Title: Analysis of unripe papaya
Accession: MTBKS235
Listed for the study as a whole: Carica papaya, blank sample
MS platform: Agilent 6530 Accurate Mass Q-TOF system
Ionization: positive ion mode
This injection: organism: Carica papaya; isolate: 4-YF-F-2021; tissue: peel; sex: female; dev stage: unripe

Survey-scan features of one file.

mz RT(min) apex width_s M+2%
112.957 0.07 1.5e3 3 -
130.970 0.09 1.4e3 2 -
186.959 0.09 1.2e3 2 -
98.965 0.10 1.5e3 5 -
112.960 0.14 1.5e3 2 -
142.962 0.16 1.7e3 12 -
100.932 0.19 1.7e3 5 -
126.966 0.20 1.6e3 5 -
128.952 0.25 2.8e3 13 -
157.966 0.25 1.8e3 10 -
100.932 0.25 1.2e3 3 -
97.933 0.26 1.4e3 3 -
115.933 0.27 1.2e3 7 -
139.969 0.27 1.5e3 3 -
98.966 0.30 1.6e3 3 -
121.138 0.30 1.6e3 9 -
694.139 0.30 1.3e3 8 -
100.933 0.32 1.3e3 5 -
126.965 0.33 1.5e3 47 -
98.012 0.33 1.3e3 7 -
112.958 0.34 1.8e3 19 -
178.990 0.34 1.4e3 6 -
139.966 0.35 1.5e3 3 -
100.955 0.37 1.2e3 4 -
121.138 0.37 1.6e3 11 -
139.970 0.40 1.2e3 3 -
112.961 0.40 1.6e3 2 -
98.963 0.41 1.9e3 11 -
159.970 0.41 1.2e3 13 -
125.965 0.42 1.7e3 13 -
142.962 0.43 2.2e3 21 -
125.963 0.46 1.2e3 3 -
120.968 0.46 1.2e3 9 -
126.964 0.48 1.6e3 2 -
112.958 0.49 1.7e3 10 -
154.969 0.49 2.1e3 8 -
100.932 0.49 1.2e3 2 -
98.011 0.49 1.2e3 5 -
139.967 0.52 1.8e3 16 -
186.959 0.52 1.4e3 2 -
143.960 0.56 1.3e3 14 -
137.964 0.58 1.4e3 19 -
98.964 0.59 2.1e3 11 -
172.970 0.59 1.2e3 6 -
186.960 0.60 1.3e3 7 -
99.967 0.61 1.3e3 17 -
98.967 0.61 1.4e3 3 -
112.958 0.63 1.9e3 22 -
159.967 0.63 1.3e3 1 -
154.969 0.63 1.8e3 5 -
122.053 0.64 2.7e3 20 -
131.929 0.64 2.0e3 3 -
98.963 0.65 1.4e3 2 -
100.932 0.66 1.2e3 7 -
98.967 0.67 1.3e3 1 -
154.966 0.68 1.6e3 4 -
154.970 0.71 1.7e3 2 -
130.007 0.72 1.4e3 3 -
186.963 0.73 1.3e3 2 -
172.965 0.73 1.3e3 1 -
175.017 0.73 1.5e3 39 -
100.932 0.76 1.3e3 3 -
125.965 0.77 1.7e3 25 -
131.930 0.78 1.8e3 12 -
143.959 0.80 1.3e3 22 -
139.965 0.81 1.7e3 3 -
157.966 0.81 2.5e3 31 -
142.962 0.81 2.0e3 11 -
122.053 0.82 2.7e3 20 -
142.965 0.83 1.8e3 4 -
159.969 0.83 1.4e3 8 -
154.966 0.84 1.9e3 4 -
129.969 0.84 1.3e3 14 -
172.967 0.84 1.3e3 9 -
139.968 0.85 1.6e3 2 -
172.972 0.86 1.2e3 4 -
143.035 0.86 1.3e3 5 -
186.959 0.89 1.5e3 7 -
100.932 0.89 1.3e3 3 -
154.968 0.90 1.7e3 11 -
959.965 0.90 1.2e3 20 -
99.929 0.91 2.1e3 2 -
126.963 0.91 1.3e3 2 -
59.051 0.92 1.2e3 8 -
131.930 0.92 2.0e3 11 -
130.007 0.93 1.2e3 10 -
142.962 0.93 2.0e3 12 -
98.012 0.94 1.6e3 8 -
186.962 0.94 1.5e3 6 -
172.968 0.94 1.4e3 8 -
139.970 0.95 1.4e3 1 -
137.964 0.95 1.2e3 1 -
159.969 0.95 1.3e3 5 -
99.929 0.96 1.6e3 4 -
139.966 0.97 1.6e3 2 -
98.965 0.99 1.8e3 5 -
139.969 1.02 1.4e3 3 -
117.936 1.03 2.0e3 21 -
186.956 1.03 1.6e3 3 -
98.011 1.04 1.2e3 3 -
156.972 1.04 1.2e3 22 -
143.959 1.04 1.2e3 7 -
100.935 1.05 1.3e3 3 -
112.959 1.05 1.8e3 9 -
98.967 1.06 1.5e3 3 -
137.964 1.07 1.3e3 8 -
182.982 1.08 2.9e3 16 -
87.925 1.08 2.5e3 42 -
172.973 1.10 1.7e3 8 -
186.957 1.11 1.4e3 3 -
139.966 1.12 1.5e3 2 -
100.934 1.13 1.6e3 5 -
142.962 1.14 2.0e3 9 -
111.984 1.18 2.4e3 30 -
112.957 1.20 2.0e3 7 -
159.968 1.20 1.3e3 4 -
172.970 1.21 1.6e3 4 -
122.054 1.22 2.7e3 17 -
154.967 1.22 1.3e3 9 -
142.963 1.23 2.2e3 11 -
186.959 1.24 1.9e3 16 -
100.934 1.24 1.3e3 4 -
131.931 1.26 1.6e3 15 -
157.966 1.27 2.9e3 28 -
159.969 1.27 1.5e3 8 -
156.968 1.27 1.5e3 3 -
959.964 1.29 1.4e3 20 -
98.012 1.30 1.3e3 5 -
175.017 1.30 1.3e3 7 -
100.935 1.31 1.3e3 2 -
131.930 1.32 1.6e3 28 -
139.966 1.32 1.9e3 15 -
139.969 1.32 1.2e3 3 -
109.945 1.33 1.6e3 21 -
172.966 1.34 1.2e3 1 -
159.966 1.38 1.5e3 3 -
137.964 1.38 1.3e3 12 -
100.933 1.39 1.6e3 6 -
172.974 1.39 1.5e3 2 -
186.962 1.39 1.4e3 2 -
156.971 1.39 1.3e3 10 -
117.935 1.41 2.5e3 12 -
126.966 1.43 1.6e3 7 -
154.967 1.43 1.6e3 4 -
201.005 1.43 1.2e3 2 -
172.970 1.44 1.4e3 3 -
139.965 1.44 2.0e3 8 -
186.959 1.47 1.8e3 4 -
98.011 1.47 1.2e3 7 -
100.933 1.47 1.5e3 1 -
129.970 1.48 1.3e3 11 -
172.968 1.48 1.2e3 3 -
186.958 1.48 1.6e3 2 -
115.934 1.48 1.2e3 2 -
122.053 1.49 2.6e3 20 -
159.968 1.49 1.3e3 8 -
137.964 1.49 1.3e3 13 -
143.037 1.50 1.2e3 3 -
126.965 1.51 1.3e3 7 -
172.972 1.52 1.4e3 6 -
154.969 1.52 1.3e3 3 -
100.932 1.52 1.3e3 1 -
147.023 1.54 1.5e3 8 -
119.028 1.54 1.5e3 11 -
102.013 1.54 2.5e3 9 -
130.007 1.54 2.0e3 8 -
186.960 1.56 1.6e3 2 -
175.017 1.58 2.6e3 8 -
98.965 1.59 1.9e3 5 -
230.891 1.59 1.4e3 2 -
184.025 1.60 1.7e3 2 -
99.054 1.60 1.7e3 6 -
167.011 1.60 1.4e3 4 -
169.052 1.60 1.3e3 4 -
66.020 1.61 2.2e3 6 -
255.940 1.61 1.6e3 5 -
153.032 1.61 1.3e3 6 -
114.983 1.61 2.3e3 16 -
198.941 1.61 1.9e3 2 -
99.970 1.61 1.8e3 9 -
69.991 1.61 1.2e3 2 -
68.983 1.61 3.0e3 6 -
182.901 1.61 2.6e3 5 -
129.026 1.61 2.5e3 3 -
214.915 1.61 2.0e3 5 -
201.041 1.61 1.6e3 5 -
170.062 1.62 2.1e3 4 -
152.037 1.62 1.9e3 5 -
129.972 1.62 1.5e3 8 -
77.994 1.62 1.5e3 4 -
223.988 1.62 1.8e3 5 -
62.983 1.62 1.6e3 7 -
143.999 1.62 1.5e3 5 -
68.953 1.62 1.4e3 3 -
130.008 1.62 1.2e3 2 -
413.213 1.63 2.0e3 5 -
230.889 1.63 1.9e3 3 -
214.918 1.63 1.7e3 2 -
184.984 1.63 1.5e3 11 -
149.952 1.63 2.3e3 7 -
143.960 1.63 1.9e3 11 -
192.941 1.63 1.4e3 5 -
70.035 1.63 1.2e3 4 -
185.066 1.64 2.6e3 6 -
151.951 1.64 1.3e3 7 -
179.066 1.64 1.9e3 6 -
98.967 1.64 1.9e3 8 -
142.052 1.65 1.4e3 9 -
154.966 1.66 1.8e3 13 -
100.932 1.66 1.5e3 2 -
100.954 1.66 1.2e3 2 -
142.961 1.66 2.5e3 9 -
139.966 1.66 2.3e3 7 -
199.999 1.67 2.5e3 24 -
112.958 1.68 2.4e3 32 -
99.927 1.68 2.2e3 22 -
111.993 1.69 2.0e3 1 -
100.932 1.69 1.6e3 2 -
137.964 1.70 1.5e3 6 -
156.970 1.70 1.3e3 4 -
114.102 1.71 2.3e3 7 -
186.960 1.71 1.7e3 2 -
159.970 1.71 1.5e3 9 -
89.940 1.71 1.3e3 38 -
126.966 1.71 1.5e3 3 -
116.070 1.72 1.2e3 1 -
109.945 1.72 1.8e3 3 -
291.155 1.72 1.3e3 4 -
130.006 1.72 1.3e3 4 -
326.127 1.73 2.3e3 4 -
111.986 1.73 2.0e3 2 -
124.965 1.73 1.5e3 2 -
318.128 1.73 1.2e3 2 -
123.016 1.73 2.0e3 2 -
188.175 1.74 2.1e3 10 -
307.198 1.74 1.7e3 2 -
218.104 1.74 1.2e3 2 -
114.984 1.74 1.4e3 2 -
300.122 1.74 1.2e3 3 -
176.122 1.75 2.4e3 5 -
130.970 1.75 2.3e3 1 -
318.132 1.75 1.8e3 3 -
116.073 1.75 1.2e3 1 -
175.224 1.75 1.2e3 4 -
337.177 1.75 1.2e3 3 -
181.065 1.76 1.2e3 3 -
342.123 1.77 1.5e3 1 -
130.966 1.77 1.2e3 1 -
307.197 1.78 1.6e3 5 -
121.139 1.78 1.2e3 2 -
358.834 1.79 2.9e3 2 -
190.911 1.79 2.2e3 3 -
520.738 1.79 1.3e3 2 -
112.896 1.79 1.2e3 3 -
352.816 1.79 3.0e3 3 -
610.716 1.79 2.5e3 2 -
528.754 1.79 2.4e3 2 -
276.871 1.79 2.3e3 2 -
374.808 1.79 2.2e3 3 -
626.691 1.79 1.8e3 3 -
227.117 1.80 1.8e3 2 -
628.691 1.80 1.4e3 2 -
710.651 1.80 1.4e3 1 -
444.793 1.80 1.4e3 2 -
694.679 1.80 1.4e3 2 -
268.855 1.81 1.4e3 3 -
460.852 1.82 2.4e3 2 -
628.780 1.82 1.8e3 1 -
380.072 1.82 1.3e3 2 -
360.919 1.82 1.9e3 2 -
342.120 1.82 1.8e3 2 -
378.894 1.82 1.6e3 1 -
462.942 1.83 1.7e3 2 -
541.030 1.83 1.7e3 2 -
380.980 1.84 3.0e3 2 -
351.214 1.84 2.0e3 6 -
302.063 1.84 1.8e3 2 -
356.991 1.84 1.7e3 2 -
548.990 1.84 2.4e3 1 -
363.008 1.84 2.1e3 2 -
533.018 1.84 1.3e3 1 -
289.076 1.85 2.6e3 1 -
158.000 1.85 2.0e3 5 -
173.013 1.85 1.8e3 3 -
182.983 1.85 1.6e3 3 -
162.075 1.85 2.1e3 5 -
305.153 1.85 1.6e3 3 -
466.202 1.85 1.2e3 5 -
306.061 1.85 1.2e3 2 -
276.048 1.86 2.1e3 3 -
203.100 1.86 2.0e3 2 -
318.125 1.86 1.6e3 1 -
231.978 1.86 1.4e3 5 -
199.997 1.86 1.3e3 4 -
317.094 1.87 2.7e3 3 -
215.101 1.87 2.5e3 7 -
314.031 1.87 1.3e3 3 -
347.084 1.88 2.3e3 3 -
393.088 1.88 1.9e3 6 -
284.080 1.88 1.6e3 6 -
261.099 1.88 1.4e3 1 -
122.054 1.88 2.5e3 7 -
202.071 1.88 2.3e3 6 -
242.068 1.88 1.6e3 2 -
417.012 1.88 1.2e3 4 -
241.082 1.88 1.7e3 8 -
203.098 1.88 1.4e3 1 -
149.078 1.88 1.4e3 2 -
172.060 1.88 1.3e3 5 -
157.999 1.89 1.9e3 8 -
98.023 1.89 3.0e3 4 -
480.078 1.89 2.8e3 5 -
243.182 1.89 1.9e3 2 -
451.109 1.89 1.5e3 4 -
482.086 1.89 1.3e3 3 -
115.049 1.89 1.3e3 2 -
70.029 1.90 2.1e3 5 -
154.049 1.90 1.8e3 5 -
231.098 1.90 1.7e3 6 -
476.180 1.90 1.6e3 3 -
239.096 1.90 1.4e3 2 -
188.092 1.90 1.2e3 2 -
642.130 1.90 1.8e3 4 -
457.163 1.90 1.4e3 6 -
126.055 1.90 1.2e3 7 -
221.085 1.91 2.8e3 6 -
121.138 1.91 1.4e3 12 -
128.952 1.91 1.4e3 6 -
320.031 1.91 1.3e3 3 -
253.109 1.91 1.8e3 2 -
235.099 1.91 1.5e3 2 -
348.027 1.91 1.4e3 6 -
197.092 1.91 1.2e3 5 -
725.244 1.92 2.8e3 6 -
242.065 1.92 2.5e3 4 -
447.009 1.92 2.2e3 6 -
203.149 1.92 1.9e3 1 -
132.061 1.92 2.0e3 7 -
349.032 1.93 2.6e3 7 -
195.076 1.93 1.3e3 6 -
122.055 1.94 2.8e3 13 -
367.043 1.94 2.1e3 3 -
152.032 1.94 1.4e3 5 -
56.050 1.94 1.4e3 5 -
694.136 1.94 1.2e3 5 -
212.083 1.95 1.4e3 2 -
253.111 1.96 1.6e3 4 -
130.973 1.96 1.4e3 5 -
328.105 1.96 2.7e3 6 -
265.105 1.96 2.3e3 7 -
355.035 1.96 1.5e3 2 -
262.100 1.96 1.3e3 2 -
246.097 1.96 1.4e3 6 -
194.072 1.97 1.7e3 2 -
274.103 1.97 1.5e3 6 -
529.094 1.97 1.5e3 5 -
198.967 1.97 1.3e3 2 -
199.024 1.97 2.8e3 3 -
175.112 1.97 1.7e3 2 -
415.052 1.98 2.6e3 6 -
267.254 1.98 1.8e3 2 -
513.029 1.98 1.8e3 6 -
410.050 1.98 1.6e3 7 -
299.062 1.98 1.3e3 2 -
69.034 1.98 2.4e3 8 -
432.171 1.98 2.3e3 3 -
128.069 1.98 1.9e3 6 -
462.180 1.98 1.8e3 4 -
128.955 1.98 1.5e3 3 -
149.061 1.99 2.6e3 1 -
295.012 1.99 2.3e3 4 -
324.017 1.99 1.4e3 2 -
355.030 1.99 1.2e3 4 -
130.975 2.00 2.0e3 5 -
98.059 2.00 1.8e3 7 -
577.105 2.00 1.8e3 5 -
289.557 2.00 1.6e3 5 -
190.019 2.00 1.9e3 5 -
198.969 2.00 1.6e3 4 -
99.043 2.01 2.8e3 8 -
277.002 2.01 2.0e3 7 -
191.099 2.01 1.8e3 4 -
117.100 2.01 1.8e3 3 -
118.085 2.01 2.0e3 7 -
109.028 2.01 1.9e3 7 -
443.042 2.01 1.8e3 3 -
276.003 2.01 3.0e3 9 -
279.150 2.01 2.8e3 4 -
837.134 2.01 1.9e3 5 -
307.099 2.01 1.5e3 2 -
324.012 2.01 1.3e3 2 -
265.107 2.01 1.2e3 1 -
541.142 2.02 2.6e3 4 -
739.159 2.02 2.2e3 6 -
100.075 2.02 1.8e3 4 -
149.057 2.02 1.7e3 2 -
275.009 2.02 1.5e3 7 -
144.065 2.02 1.3e3 11 -
427.154 2.02 1.2e3 2 -
155.974 2.02 2.3e3 11 -
